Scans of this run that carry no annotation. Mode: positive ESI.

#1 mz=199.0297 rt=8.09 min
Dominant (over 25%)	106.992	125.003	158.003	176.014
Intermediate (5 to 25%)	97.008
Minor (up to 5%)	78.997	111.044	148.019

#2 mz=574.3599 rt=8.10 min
Dominant (over 25%)	104.107	574.360
Intermediate (5 to 25%)	86.097	132.102

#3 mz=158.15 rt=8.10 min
Dominant (over 25%)	97.008	106.992	125.003
Intermediate (5 to 25%)	78.997
Minor (up to 5%)	148.019

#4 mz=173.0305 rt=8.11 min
Dominant (over 25%)	122.019	150.014
Intermediate (5 to 25%)	99.003	132.004
Minor (up to 5%)	173.030

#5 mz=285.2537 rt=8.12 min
Dominant (over 25%)	170.154	198.149
Intermediate (5 to 25%)	88.112	285.254
Minor (up to 5%)	85.065	197.165

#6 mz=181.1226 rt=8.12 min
Dominant (over 25%)	93.070	107.086	111.044	121.101	125.060	135.117	145.101	163.112	181.123
Intermediate (5 to 25%)	81.070	83.049	95.049	95.086	97.065	111.969	121.065	135.081	139.075

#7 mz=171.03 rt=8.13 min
Dominant (over 25%)	97.008	120.024	130.008	148.019
Intermediate (5 to 25%)	78.997
Minor (up to 5%)	102.013

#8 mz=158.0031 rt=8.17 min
Dominant (over 25%)	97.008	106.992	125.002
Intermediate (5 to 25%)	78.997
Minor (up to 5%)	148.019

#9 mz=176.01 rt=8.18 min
Dominant (over 25%)	97.008	106.992	125.003
Intermediate (5 to 25%)	148.019	158.003	166.029	176.014
Minor (up to 5%)	78.997	130.008

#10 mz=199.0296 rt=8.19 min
Dominant (over 25%)	106.992	125.003	158.003	176.014
Intermediate (5 to 25%)	97.008
Minor (up to 5%)	78.997	148.019

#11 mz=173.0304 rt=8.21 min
Dominant (over 25%)	122.019	150.014
Intermediate (5 to 25%)	99.003	132.004
Minor (up to 5%)	173.030

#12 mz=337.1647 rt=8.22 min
Dominant (over 25%)	337.165
Intermediate (5 to 25%)	139.039	171.029	203.070	245.117	249.076	269.117	287.128
Minor (up to 5%)	75.044	119.086	127.039	161.096	185.096	221.081	231.066	231.102	281.102	305.138

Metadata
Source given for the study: Pseudonitzschia
Acquired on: Q-Exactive
Preparation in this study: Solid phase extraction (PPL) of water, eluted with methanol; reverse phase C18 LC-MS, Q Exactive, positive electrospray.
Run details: material: coastal seawater dissolved organic matter; setting: coastal seawater site; extract: unfiltered
Study: Pseudonitzschia Metabolomes
Tags: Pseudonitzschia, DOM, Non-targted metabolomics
